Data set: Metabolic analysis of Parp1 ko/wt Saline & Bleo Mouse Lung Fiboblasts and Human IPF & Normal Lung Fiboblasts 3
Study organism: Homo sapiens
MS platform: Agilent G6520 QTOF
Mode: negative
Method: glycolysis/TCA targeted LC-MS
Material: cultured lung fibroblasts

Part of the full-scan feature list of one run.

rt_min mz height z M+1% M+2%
24.03 313.907 1.2e3 - - -
24.11 234.921 1.6e3 - - -
24.15 258.920 6.6e3 - - -
24.21 259.922 1.2e3 - - -
24.23 249.041 1.4e3 - - -
24.24 156.945 1.1e3 - - -
24.28 288.908 2.1e3 - - -
24.29 332.916 1.5e3 - - -
24.31 217.002 3.0e3 - - -
24.34 983.997 1.1e3 - - -
24.41 174.955 2.6e3 - - -
24.41 335.900 1.3e3 - - -
24.48 257.924 1.9e3 - - -
24.49 260.918 1.2e3 - - -
24.51 194.910 1.2e3 - - -
24.53 311.911 1.2e3 - - -
24.59 249.037 1.3e3 - - -
24.63 882.021 1.2e3 - - -
24.74 805.984 1.2e5 - - -
24.74 1040.037 7.1e4 1 28 5
24.74 959.994 3.9e3 - - -
24.74 807.990 3.3e3 - - -
24.74 261.059 2.9e3 - - -
24.74 896.014 2.8e3 - - -
24.74 305.020 1.7e3 - - -
24.74 785.974 1.6e3 - - -
24.74 978.981 1.6e3 - - -
24.74 233.922 1.6e3 - - -
24.76 337.897 1.2e3 - - -
24.78 285.099 1.2e3 - - -
24.86 261.057 1.3e3 - - -
24.86 983.996 1.3e3 - - -
24.87 174.955 2.6e3 - - -
24.87 259.918 1.1e3 - - -
24.89 233.924 1.3e3 - - -
24.94 332.914 1.6e3 - - -
24.96 174.958 2.1e3 - - -
24.97 314.908 1.2e3 - - -
25.12 209.934 1.1e3 - - -
25.16 176.045 1.3e3 - - -
25.17 234.921 1.3e3 - - -
25.24 259.922 1.5e3 - - -
25.27 959.982 1.9e3 - - -
25.29 233.923 1.4e3 - - -
25.29 261.056 1.3e3 - - -
25.37 780.026 2.3e3 - - -
25.37 116.968 1.2e3 - - -
25.44 980.016 1.5e6 1 22 4
25.44 119.035 2.3e5 1 6 -
25.44 805.985 2.1e5 1 16 2
25.44 955.971 1.7e5 1 19 32
25.44 1040.038 1.1e5 1 25 5
25.44 880.021 3.6e4 1 22 5
25.44 705.990 2.6e4 1 16 2
25.44 982.998 2.1e4 1 20 5
25.44 966.996 2.1e4 1 22 -
25.44 1030.011 8.8e3 1 25 9
25.44 855.977 6.6e3 1 23 31
25.44 1062.017 5.7e3 - - -
25.44 691.974 5.6e3 1 16 -
25.44 387.023 4.1e3 - - -
25.44 305.021 4.0e3 - - -
25.44 978.975 3.9e3 - - -
25.44 785.978 3.5e3 1 18 -
25.44 605.996 3.5e3 1 19 -
25.44 427.015 2.5e3 - - -
25.44 509.016 1.7e3 - - -
25.44 591.020 1.6e3 - - -
25.44 633.024 1.6e3 - - -
25.44 940.002 1.6e3 - - -
25.44 1005.974 1.5e3 - - -
25.44 171.137 1.4e3 - - -
25.44 151.055 1.3e3 - - -
25.44 305.246 1.1e3 - - -
25.45 261.060 4.5e3 1 18 -
25.45 116.971 1.6e3 - - -
25.45 961.013 1.5e3 - - -
25.45 989.014 1.3e3 - - -
25.49 908.051 2.8e3 1 23 -
25.49 1063.022 1.2e3 - - -
25.50 1033.986 4.4e3 1 27 -
25.50 241.215 1.6e3 - - -
25.50 257.926 1.3e3 - - -
25.52 141.016 2.1e4 1 6 -
25.52 255.232 1.1e4 1 17 -
25.52 283.263 9.3e3 1 22 4
25.52 1176.235 8.1e3 1 38 -
25.52 59.014 5.5e3 - - -
25.52 345.014 3.1e3 - - -
25.52 223.019 2.5e3 - - -
25.52 1174.220 1.8e3 1 56 -
25.52 227.200 1.5e3 - - -
25.52 999.013 1.4e3 - - -
25.52 157.122 1.2e3 - - -
25.54 896.016 1.0e4 - - -
25.54 253.216 2.1e3 - - -
25.54 385.004 2.1e3 - - -
25.54 796.021 1.5e3 - - -
25.54 181.010 1.3e3 - - -
25.54 1186.149 1.2e3 - - -
25.54 303.230 1.1e3 - - -
25.55 249.034 1.3e3 - - -
25.57 424.994 1.1e3 - - -
25.59 996.011 2.8e5 1 21 4
25.59 727.992 1.6e4 1 17 -
25.59 827.985 5.9e3 - - -
25.59 581.958 3.8e3 - - -
25.59 897.018 2.7e3 - - -
25.59 281.248 2.4e3 - - -
25.59 1046.006 2.0e3 - - -
25.59 113.021 2.0e3 - - -
25.59 603.958 1.7e3 - - -
25.59 303.004 1.6e3 - - -
25.59 1148.203 1.4e3 - - -
25.59 467.006 1.4e3 - - -
25.59 693.974 1.3e3 - - -
25.59 506.995 1.3e3 - - -
25.59 234.923 1.3e3 - - -
25.67 233.923 1.4e3 - - -
25.69 285.100 1.4e3 1 22 -
25.72 968.006 1.6e3 - - -
25.79 234.922 1.3e3 - - -
25.80 209.935 1.4e3 - - -
25.92 259.920 1.3e3 - - -
26.10 257.924 1.6e3 - - -
26.10 156.945 1.2e3 - - -
26.18 396.864 1.2e3 - - -
26.20 234.920 1.3e3 - - -
26.22 332.915 1.5e3 - - -
26.37 259.921 1.3e3 - - -
26.37 234.923 1.2e3 - - -
26.50 233.924 1.5e3 - - -
26.71 174.955 2.7e3 - - -
26.71 292.891 1.6e3 - - -
26.71 209.934 1.5e3 - - -
26.80 136.936 3.5e3 - - -
26.81 173.957 3.1e3 - - -
26.85 172.957 2.4e4 - - -
26.85 155.946 1.6e3 - - -
26.93 154.946 1.2e4 - - -
26.93 234.921 1.3e3 - - -
26.96 343.070 1.4e3 - - -
26.98 210.931 4.7e3 - - -
27.06 176.044 1.2e3 - - -
27.08 433.294 1.2e3 - - -
27.10 208.071 1.2e3 - - -
27.11 487.282 1.9e3 - - -
27.21 265.148 1.3e3 - - -
27.24 281.248 1.6e3 - - -
27.26 235.180 2.5e3 - - -
27.26 241.215 1.5e3 - - -
27.31 311.168 4.4e3 - - -
27.31 293.178 2.4e3 1 14 -
27.31 325.185 1.4e3 - - -
27.33 255.232 2.8e4 1 21 3
27.36 241.216 1.5e3 - - -
27.36 336.897 1.4e3 - - -
27.44 288.909 1.9e3 - - -
27.59 217.004 2.4e3 - - -
27.64 209.934 1.3e3 - - -
27.68 330.920 1.6e3 - - -
27.69 194.907 1.1e3 - - -
27.73 174.956 1.6e3 - - -
27.77 157.122 1.5e3 - - -
27.81 288.906 1.9e3 - - -
27.81 896.014 1.6e3 - - -
27.82 286.911 3.5e3 - - -
27.82 217.002 3.2e3 - - -
27.82 330.916 1.3e3 - - -
27.86 261.057 1.9e3 - - -
27.97 234.922 1.3e3 - - -
28.01 194.904 1.4e3 - - -
28.06 128.035 1.8e3 - - -
28.09 194.906 1.4e3 - - -
28.22 330.919 1.5e3 - - -
28.24 983.999 1.5e3 - - -
28.34 174.955 1.5e3 - - -
28.34 136.935 1.3e3 - - -
28.35 336.898 1.2e3 - - -
28.40 227.201 1.4e3 - - -
28.45 194.904 1.4e3 - - -
28.62 288.908 1.5e3 - - -
28.62 312.905 1.4e3 - - -
28.62 174.953 1.2e3 - - -
28.74 261.057 2.3e3 - - -
28.74 227.202 1.2e3 - - -
28.79 174.956 1.2e3 - - -
28.84 249.030 2.7e3 - - -
28.92 194.906 1.7e3 - - -
28.92 174.954 1.2e3 - - -
28.98 281.247 1.3e3 - - -
29.03 330.918 1.4e3 1 37 -
29.15 116.970 1.2e3 - - -
29.20 136.936 1.2e3 - - -
29.20 227.201 1.2e3 - - -
29.35 261.056 2.5e3 - - -
29.47 312.905 1.3e3 - - -
29.55 208.071 1.4e3 - - -
29.56 286.911 2.4e3 - - -
29.65 284.267 1.6e3 - - -
29.66 285.100 2.5e3 - - -
29.68 248.042 1.6e3 - - -
29.70 807.993 1.2e3 - - -
29.76 288.909 1.2e3 - - -
29.81 154.948 3.3e3 - - -
29.86 235.182 1.4e3 - - -
29.95 193.054 1.8e3 - - -
30.05 336.897 1.2e3 - - -
30.06 241.216 1.6e3 - - -
30.08 293.176 1.6e3 - - -
30.18 312.907 1.3e3 - - -
30.21 217.003 2.9e3 - - -
30.23 241.218 1.6e3 - - -
30.28 235.180 1.3e3 - - -
30.31 281.246 1.3e3 - - -
30.39 1040.037 6.2e4 1 27 -
30.39 807.989 2.0e3 - - -
30.39 194.905 1.6e3 - - -
30.39 941.004 1.3e3 - - -
30.39 978.977 1.3e3 - - -
30.53 293.178 1.3e3 - - -
30.63 248.043 1.3e3 - - -
30.63 253.217 1.2e3 - - -
30.69 208.071 1.5e3 - - -
30.77 194.905 1.7e3 - - -
30.77 281.245 1.3e3 - - -
30.79 171.139 1.2e3 - - -
30.94 288.908 1.1e3 - - -
31.04 227.200 1.4e3 - - -
31.11 194.906 1.6e3 - - -
31.17 706.997 1.2e3 - - -
31.26 134.894 1.7e3 - - -
31.31 193.053 2.0e3 - - -
31.40 258.922 1.7e3 - - -
31.47 285.102 2.7e3 - - -
31.49 330.919 1.2e3 - - -
31.50 235.183 1.4e3 - - -
31.54 248.041 1.2e3 - - -
31.57 330.917 1.2e3 - - -
31.60 217.002 2.7e3 - - -
31.64 435.085 1.1e3 - - -
31.65 258.920 1.9e3 - - -
31.82 284.268 1.2e3 - - -
31.84 208.070 1.4e3 - - -
31.87 171.137 1.4e3 - - -
31.89 312.908 1.1e3 - - -
32.13 208.073 1.4e3 - - -
32.15 263.052 1.2e3 - - -
32.20 248.040 1.2e3 - - -
32.37 261.057 4.2e3 - - -
32.37 605.996 2.2e3 - - -
32.37 807.990 2.1e3 - - -
32.37 151.053 1.3e3 - - -
32.40 194.905 1.7e3 - - -
32.47 435.083 1.2e3 - - -
32.48 281.248 1.5e3 - - -
32.56 284.267 1.6e3 - - -
32.56 121.032 1.2e3 - - -
32.58 208.071 1.4e3 - - -
32.61 263.055 1.3e3 - - -
32.75 330.918 1.4e3 - - -
32.83 171.135 1.7e3 - - -
32.86 248.042 1.5e3 - - -
32.93 143.107 1.3e3 - - -
33.06 227.201 1.5e3 - - -
33.11 171.138 1.6e3 - - -
33.14 249.033 4.3e3 - - -
33.16 312.908 1.2e3 - - -
33.29 194.905 1.5e3 - - -
33.48 253.219 1.2e3 - - -
33.71 284.266 1.5e3 - - -
33.72 154.946 2.3e3 1 14 -
33.81 208.071 1.4e3 - - -
33.84 435.082 1.3e3 - - -
33.99 248.040 1.2e3 - - -
34.02 258.922 1.9e3 - - -
34.07 281.248 1.6e3 - - -
34.14 248.043 1.1e3 - - -
34.27 330.918 1.2e3 - - -
34.37 312.907 1.1e3 - - -
